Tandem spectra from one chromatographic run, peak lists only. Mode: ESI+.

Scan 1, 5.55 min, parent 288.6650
{"mzs": [110.0388, 223.1360, 178.1100, 116.0397, 251.1332, 70.0259, 86.0603, 206.1094, 111.0410, 138.0392, 179.1134, 93.0096, 224.1404, 95.0239, 155.0669, 234.1062],
 "intensities": [100, 48, 37, 22, 18, 10, 8, 7, 7, 6, 5, 5, 5, 4, 4, 3]}

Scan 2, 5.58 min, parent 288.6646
{"mzs": [110.0387, 223.1345, 178.1104, 116.0391, 251.1330, 70.0264, 111.0416, 138.0361, 224.1384, 206.1091, 179.1119, 155.0662, 83.0248, 86.0604, 95.0255, 117.0434, 190.1104, 166.0360],
 "intensities": [100, 52, 47, 33, 28, 23, 11, 10, 10, 8, 7, 6, 5, 5, 5, 4, 3, 3]}

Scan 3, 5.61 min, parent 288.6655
{"mzs": [110.0386, 223.1370, 178.1094, 251.1326, 116.0389, 70.0263, 86.0590, 179.1163, 138.0359, 224.1373, 206.1139, 211.1252, 183.1258, 181.0819, 111.0401, 84.0436],
 "intensities": [100, 56, 34, 26, 25, 17, 12, 7, 6, 6, 5, 5, 4, 4, 4, 3]}

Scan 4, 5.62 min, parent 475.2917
{"mzs": [251.0293, 307.0978, 363.1631, 317.1935, 308.0992, 252.0343, 364.1641, 419.2266, 318.1982, 473.3404, 104.9606, 223.1352, 309.1086, 136.0445, 178.9386, 195.0675, 147.0883],
 "intensities": [100, 90, 57, 24, 20, 12, 11, 6, 6, 6, 6, 4, 4, 4, 3, 3, 3]}

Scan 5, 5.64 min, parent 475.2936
{"mzs": [251.0294, 307.0962, 363.1625, 364.1649, 308.1005, 252.0330, 317.1934, 104.9584, 318.2007, 269.0431, 147.0886],
 "intensities": [100, 84, 55, 18, 16, 15, 10, 4, 3, 3, 3]}

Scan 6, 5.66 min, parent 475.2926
{"mzs": [251.0301, 307.0964, 363.1612, 308.0999, 364.1646, 252.0337, 317.1931],
 "intensities": [100, 75, 54, 18, 17, 15, 4]}

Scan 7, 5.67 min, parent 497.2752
{"mzs": [497.2750, 441.2094, 442.2182, 317.2001, 385.1400, 120.0515, 183.0529, 280.2878],
 "intensities": [100, 31, 17, 8, 4, 4, 4, 4]}

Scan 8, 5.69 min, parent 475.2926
{"mzs": [251.0298, 307.0967, 363.1625, 252.0330, 364.1657, 308.0992, 317.1943, 419.2278],
 "intensities": [100, 89, 62, 20, 19, 14, 4, 4]}

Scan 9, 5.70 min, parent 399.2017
{"mzs": [317.1932, 318.1973, 110.0393, 70.0259, 397.1665, 271.1982, 120.0484, 319.1988],
 "intensities": [100, 20, 5, 5, 4, 4, 4, 4]}

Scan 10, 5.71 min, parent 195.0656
{"mzs": [138.0378, 110.0389, 195.0653, 123.0130, 83.0238, 154.0485, 69.0054, 98.0244, 139.0397, 70.0261],
 "intensities": [100, 31, 28, 21, 11, 6, 4, 4, 4, 4]}

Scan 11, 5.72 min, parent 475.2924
{"mzs": [251.0300, 307.0962, 363.1616, 308.0994, 252.0330, 364.1640, 419.2271, 104.9593, 365.1669, 186.9719, 128.9242, 269.0410, 70.0258],
 "intensities": [100, 87, 61, 18, 17, 16, 7, 6, 6, 5, 5, 4, 3]}

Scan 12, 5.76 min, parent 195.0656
{"mzs": [138.0380, 110.0388, 195.0647, 123.0121, 83.0231, 98.0256, 139.0406, 109.0074, 70.0257],
 "intensities": [100, 27, 23, 12, 8, 7, 6, 5, 3]}

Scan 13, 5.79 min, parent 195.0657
{"mzs": [138.0375, 110.0394, 195.0654, 123.0132, 83.0244, 139.0413, 109.0083, 98.0254, 154.0452, 70.0260, 111.0232],
 "intensities": [100, 38, 31, 17, 10, 6, 6, 5, 3, 3, 3]}

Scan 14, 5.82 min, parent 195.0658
{"mzs": [138.0376, 110.0386, 195.0657, 123.0121, 83.0229, 154.0469, 109.0069, 139.0415, 98.0243, 111.0432],
 "intensities": [100, 21, 16, 10, 8, 5, 4, 4, 3, 3]}

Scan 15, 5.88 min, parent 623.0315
{"mzs": [540.0041, 623.0316, 477.9856, 558.0153, 475.9878, 393.9627, 455.9809, 415.9654, 413.9697, 331.9413, 541.0057, 351.9498, 457.9786, 287.9339, 289.9289, 291.9247, 290.9116, 373.9558],
 "intensities": [100, 83, 38, 34, 25, 25, 23, 19, 18, 15, 11, 11, 9, 8, 7, 6, 6, 6]}

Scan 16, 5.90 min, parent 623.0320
{"mzs": [540.0037, 623.0315, 477.9852, 558.0139, 475.9896, 393.9624, 455.9819, 331.9427, 413.9687, 415.9658, 351.9498, 541.0045, 289.9294, 457.9770, 373.9561, 287.9339, 353.9454, 269.9216],
 "intensities": [100, 73, 34, 32, 22, 22, 18, 14, 13, 13, 10, 9, 8, 7, 5, 5, 5, 5]}

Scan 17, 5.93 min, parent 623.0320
{"mzs": [540.0033, 623.0312, 477.9841, 558.0151, 393.9630, 475.9906, 455.9815, 413.9689, 415.9666, 331.9429, 351.9511, 541.0057, 289.9298, 353.9458, 457.9763, 269.9215, 290.9135, 395.9585],
 "intensities": [100, 77, 34, 30, 24, 23, 20, 18, 15, 11, 9, 9, 7, 7, 6, 6, 5, 5]}

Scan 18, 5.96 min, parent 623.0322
{"mzs": [540.0038, 623.0323, 477.9850, 558.0143, 475.9895, 393.9640, 455.9821, 413.9704, 415.9652, 331.9435, 351.9492, 289.9302, 541.0067, 457.9741, 125.9615, 329.9468, 290.9140, 269.9216],
 "intensities": [100, 78, 36, 30, 20, 19, 19, 15, 13, 13, 11, 9, 9, 6, 5, 5, 5, 5]}

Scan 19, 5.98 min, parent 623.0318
{"mzs": [540.0037, 623.0316, 477.9856, 558.0153, 475.9892, 393.9623, 455.9828, 413.9701, 415.9650, 331.9436, 541.0072, 351.9504, 289.9300, 290.9144, 457.9766, 125.9624, 349.9535, 353.9444],
 "intensities": [100, 74, 38, 33, 23, 23, 19, 15, 14, 13, 12, 8, 7, 6, 6, 5, 5, 5]}

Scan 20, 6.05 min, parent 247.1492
{"mzs": [124.0563, 148.0591, 107.0278, 165.0876, 98.0285, 120.0520, 153.0382, 154.0480, 189.0905],
 "intensities": [100, 25, 10, 7, 7, 7, 6, 5, 5]}

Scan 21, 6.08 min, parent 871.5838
{"mzs": [529.4598, 530.4625, 163.0346, 145.0223, 191.1573, 337.2635, 163.1224, 217.1749, 531.4674, 177.1404, 868.6110, 231.1920, 323.2451, 205.1745, 91.0036, 175.1244, 279.2151, 511.4478],
 "intensities": [100, 56, 48, 31, 29, 28, 25, 16, 14, 13, 12, 10, 10, 9, 9, 9, 8, 7]}

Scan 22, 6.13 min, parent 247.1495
{"mzs": [124.0567, 148.0607, 120.0519, 165.0893, 107.0283, 189.0908, 149.0626],
 "intensities": [100, 18, 11, 8, 6, 6, 5]}

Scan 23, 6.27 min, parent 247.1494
{"mzs": [124.0569, 148.0599, 120.0511, 107.0273, 165.0886, 98.0262, 154.0475],
 "intensities": [100, 26, 15, 11, 9, 7, 5]}

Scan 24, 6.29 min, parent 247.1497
{"mzs": [124.0564, 148.0610, 107.0285, 165.0877, 125.0609, 120.0477],
 "intensities": [100, 26, 11, 10, 5, 4]}

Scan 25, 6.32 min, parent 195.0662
{"mzs": [138.0377, 110.0393, 109.0086, 195.0672, 123.0122, 83.0238, 98.0248, 154.0466, 97.0054],
 "intensities": [100, 31, 13, 12, 11, 10, 5, 4, 4]}

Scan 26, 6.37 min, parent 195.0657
{"mzs": [138.0376, 110.0385, 195.0659, 123.0127, 83.0247, 139.0390, 109.0066, 98.0258, 154.0468],
 "intensities": [100, 31, 26, 16, 7, 6, 5, 4, 4]}

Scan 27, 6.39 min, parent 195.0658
{"mzs": [138.0376, 110.0385, 195.0653, 139.0407, 123.0107, 98.0263, 109.0054, 69.0057, 154.0448, 83.0248, 97.0057],
 "intensities": [100, 26, 17, 8, 7, 5, 4, 4, 4, 4, 3]}

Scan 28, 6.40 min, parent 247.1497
{"mzs": [124.0563, 148.0593, 120.0505, 83.0241, 165.0870, 125.0583, 107.0253, 80.9099],
 "intensities": [100, 22, 12, 9, 9, 6, 5, 4]}

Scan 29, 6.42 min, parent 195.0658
{"mzs": [138.0377, 123.0119, 110.0384, 195.0659, 83.0238, 154.0476, 109.0067, 139.0421, 98.0240, 69.0053, 70.0266, 82.0161, 136.0225],
 "intensities": [100, 35, 30, 26, 13, 10, 8, 5, 5, 4, 3, 3, 3]}

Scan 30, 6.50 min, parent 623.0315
{"mzs": [540.0037, 623.0312, 477.9852, 558.0148, 475.9895, 393.9618, 455.9823, 413.9678, 415.9653, 331.9423, 351.9487, 541.0059, 457.9783, 289.9276, 287.9331, 353.9456, 125.9603, 478.9811],
 "intensities": [100, 82, 40, 37, 28, 27, 24, 17, 16, 13, 12, 11, 7, 7, 6, 5, 5, 5]}

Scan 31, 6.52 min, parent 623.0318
{"mzs": [540.0032, 623.0317, 477.9844, 558.0137, 393.9620, 455.9827, 475.9902, 415.9657, 331.9415, 413.9706, 541.0054, 351.9515, 289.9297, 349.9533, 290.9136, 329.9473, 291.9283, 457.9756],
 "intensities": [100, 82, 37, 33, 31, 24, 24, 20, 14, 13, 10, 10, 8, 7, 7, 7, 6, 6]}

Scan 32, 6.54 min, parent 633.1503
{"mzs": [633.1489, 329.2351, 631.4779, 357.0641, 355.0569, 356.0581, 330.2326, 104.9608, 184.8688, 228.9625, 286.9882],
 "intensities": [100, 5, 4, 4, 3, 3, 3, 3, 2, 2, 2]}

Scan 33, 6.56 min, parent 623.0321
{"mzs": [540.0035, 623.0319, 477.9857, 558.0133, 393.9628, 455.9824, 475.9892, 413.9700, 415.9657, 331.9435, 351.9510, 289.9292, 457.9790, 373.9535, 541.0057, 353.9454, 395.9574, 478.9853],
 "intensities": [100, 80, 37, 33, 24, 22, 20, 15, 14, 13, 12, 10, 9, 8, 7, 6, 6, 5]}

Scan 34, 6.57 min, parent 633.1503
{"mzs": [633.1514, 329.2304, 330.2355, 357.0598, 286.9944, 73.0088, 225.0358, 214.9458, 285.0039, 223.0457, 631.4581, 300.0443, 356.0609, 172.9578, 186.9709, 299.0463],
 "intensities": [100, 44, 9, 6, 5, 5, 5, 4, 4, 4, 3, 3, 3, 3, 3, 2]}

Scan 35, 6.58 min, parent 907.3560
{"mzs": [907.3564, 515.1948],
 "intensities": [100, 1]}

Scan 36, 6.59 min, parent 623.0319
{"mzs": [540.0033, 623.0322, 477.9836, 558.0166, 393.9617, 475.9909, 455.9832, 413.9699, 331.9418, 415.9657, 351.9479, 289.9283, 541.0073, 457.9784, 353.9463, 292.9076, 274.9176, 373.9538],
 "intensities": [100, 85, 44, 35, 29, 28, 19, 19, 15, 14, 11, 9, 7, 7, 6, 6, 5, 5]}

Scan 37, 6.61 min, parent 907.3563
{"mzs": [907.3558, 515.1923],
 "intensities": [100, 1]}

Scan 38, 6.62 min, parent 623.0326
{"mzs": [540.0027, 623.0313, 477.9850, 558.0167, 393.9617, 455.9807, 413.9695, 475.9883, 415.9646, 331.9402, 541.0016, 351.9502, 289.9279, 620.4092, 457.9748, 287.9334, 125.9614, 290.9131],
 "intensities": [100, 70, 38, 34, 21, 20, 19, 18, 12, 11, 10, 10, 8, 8, 8, 6, 6, 5]}

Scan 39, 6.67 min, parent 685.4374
{"mzs": [685.4373, 104.9579, 243.1180, 230.0952, 214.9471, 519.2554, 228.9660, 184.8637, 615.5699, 230.9193, 254.9663, 575.3152, 211.1185, 229.1342, 683.4372, 682.3260, 200.9296, 244.1154],
 "intensities": [100, 3, 2, 2, 2, 2, 2, 2, 2, 1, 1, 1, 1, 1, 1, 1, 1, 1]}

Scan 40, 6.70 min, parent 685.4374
{"mzs": [685.4371, 519.2561, 243.1168, 214.9496, 520.2560, 172.9540, 230.0922, 128.9246, 184.8686, 186.9750, 254.9644],
 "intensities": [100, 3, 2, 2, 2, 2, 1, 1, 1, 1, 1]}

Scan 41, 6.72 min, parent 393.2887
{"mzs": [148.9965, 104.9598, 90.9409, 393.2860, 172.9568, 176.0416, 186.9724, 323.1464, 149.9985, 240.9474, 175.0089, 158.9370, 391.1736, 329.2293, 391.3250],
 "intensities": [100, 42, 29, 22, 20, 13, 12, 12, 8, 7, 7, 7, 6, 6, 5]}

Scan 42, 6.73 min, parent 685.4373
{"mzs": [685.4367, 214.9492, 519.2557, 356.2081, 86.0618, 243.1155, 104.9617, 211.1235, 228.9574, 163.9863],
 "intensities": [100, 2, 2, 2, 1, 1, 1, 1, 1, 1]}

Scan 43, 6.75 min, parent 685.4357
{"mzs": [685.4376, 243.1125, 519.2589, 228.9627, 184.8636, 104.9623, 230.0959, 230.9246, 214.9446, 107.9355, 297.1330],
 "intensities": [100, 1, 1, 1, 1, 1, 1, 1, 1, 1, 1]}

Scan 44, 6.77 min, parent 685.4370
{"mzs": [685.4374, 519.2559, 243.1131, 214.9488, 421.1307, 520.2644, 215.1148, 683.4159, 229.1353, 228.9606, 293.1299],
 "intensities": [100, 2, 1, 1, 1, 1, 1, 1, 1, 1, 1]}

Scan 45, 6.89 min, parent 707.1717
{"mzs": [707.1700, 214.9489, 172.9565, 663.4557, 551.3293, 428.2054, 495.2637, 184.8673, 705.3979, 244.9366, 705.5170, 186.9727, 223.0446, 519.2542, 104.9569, 705.4841, 607.3948, 240.9487],
 "intensities": [100, 5, 4, 4, 3, 3, 3, 3, 3, 3, 3, 3, 2, 2, 2, 2, 2, 2]}

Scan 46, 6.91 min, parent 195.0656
{"mzs": [138.0377, 110.0393, 195.0646, 123.0132, 152.0764, 70.0252],
 "intensities": [100, 22, 20, 13, 5, 4]}

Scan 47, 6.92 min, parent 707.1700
{"mzs": [707.1714, 428.2042, 551.3276, 607.3865, 104.9594, 228.9673, 214.9475, 223.0424, 495.2769, 186.9736, 226.1007, 705.3748, 359.0211, 663.4526, 200.9314, 188.9432, 299.0566, 172.9554],
 "intensities": [100, 6, 5, 4, 4, 3, 3, 3, 3, 3, 2, 2, 2, 2, 2, 2, 2, 2]}

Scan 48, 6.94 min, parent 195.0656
{"mzs": [138.0375, 110.0394, 195.0658, 123.0127, 83.0236, 109.0070, 69.0045, 154.0459],
 "intensities": [100, 27, 26, 12, 8, 5, 5, 4]}

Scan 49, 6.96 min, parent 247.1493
{"mzs": [124.0564, 148.0617, 107.0281, 125.0584, 83.0228, 165.0871, 120.0495],
 "intensities": [100, 29, 14, 7, 7, 5, 4]}

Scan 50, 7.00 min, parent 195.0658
{"mzs": [138.0380, 110.0386, 195.0646, 123.0139, 83.0236, 109.0081, 139.0406],
 "intensities": [100, 31, 18, 10, 9, 6, 5]}

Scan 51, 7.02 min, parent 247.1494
{"mzs": [124.0563, 148.0600, 165.0876, 107.0280, 83.0234, 149.0611, 125.0573, 154.0477],
 "intensities": [100, 29, 12, 8, 4, 4, 4, 3]}

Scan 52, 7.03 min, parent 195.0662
{"mzs": [138.0378, 195.0665, 110.0400, 123.0108, 69.0040, 70.0248, 83.0222, 139.0392],
 "intensities": [100, 34, 17, 8, 7, 7, 5, 5]}

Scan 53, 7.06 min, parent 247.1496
{"mzs": [124.0566, 148.0601, 107.0268, 165.0887, 149.0613, 120.0512, 83.0225],
 "intensities": [100, 35, 13, 8, 7, 5, 4]}

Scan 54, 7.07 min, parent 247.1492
{"mzs": [124.0566, 148.0610, 107.0277, 165.0885, 83.0231, 125.0593, 184.8646],
 "intensities": [100, 27, 11, 6, 4, 4, 4]}

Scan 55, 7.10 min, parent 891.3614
{"mzs": [891.3623, 415.1363, 499.2017, 383.2144, 384.2304, 158.9389, 240.9492, 416.1344, 519.2585],
 "intensities": [100, 4, 1, 1, 1, 1, 1, 1, 1]}

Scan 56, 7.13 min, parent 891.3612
{"mzs": [891.3602, 415.1340, 499.1992, 416.1510, 254.9615, 383.2208],
 "intensities": [100, 6, 1, 1, 1, 1]}

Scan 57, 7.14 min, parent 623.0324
{"mzs": [540.0045, 623.0313, 477.9823, 558.0167, 455.9825, 415.9628, 475.9895, 413.9719, 393.9615, 331.9424, 541.0024, 289.9303, 269.9234, 351.9478, 125.9614, 287.9330, 186.9740, 184.8652],
 "intensities": [100, 64, 35, 30, 25, 20, 20, 14, 14, 11, 10, 8, 8, 7, 7, 7, 6, 6]}

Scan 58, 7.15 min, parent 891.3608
{"mzs": [891.3599, 415.1359, 416.1369, 499.2047],
 "intensities": [100, 4, 2, 1]}

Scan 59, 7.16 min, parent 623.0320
{"mzs": [540.0033, 623.0319, 477.9849, 558.0129, 475.9941, 413.9693, 393.9627, 455.9840, 331.9420, 415.9672, 184.8646, 289.9290, 541.0051, 395.9615, 125.9601, 247.9124, 333.9359, 287.9346],
 "intensities": [100, 71, 41, 30, 20, 19, 18, 13, 13, 10, 9, 9, 9, 8, 8, 7, 7, 6]}

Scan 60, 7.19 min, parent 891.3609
{"mzs": [891.3616, 415.1385, 499.1946, 416.1424, 214.9455, 383.2160, 128.9243, 158.9363, 519.2562],
 "intensities": [100, 7, 2, 2, 1, 1, 1, 1, 1]}

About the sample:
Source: Paenibacillus
MS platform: impact HD
Preparation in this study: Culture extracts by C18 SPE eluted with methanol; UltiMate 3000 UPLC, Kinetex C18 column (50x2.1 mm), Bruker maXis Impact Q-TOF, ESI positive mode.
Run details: medium: BHI; material: bacterial culture extract; time: 48 h
Dataset: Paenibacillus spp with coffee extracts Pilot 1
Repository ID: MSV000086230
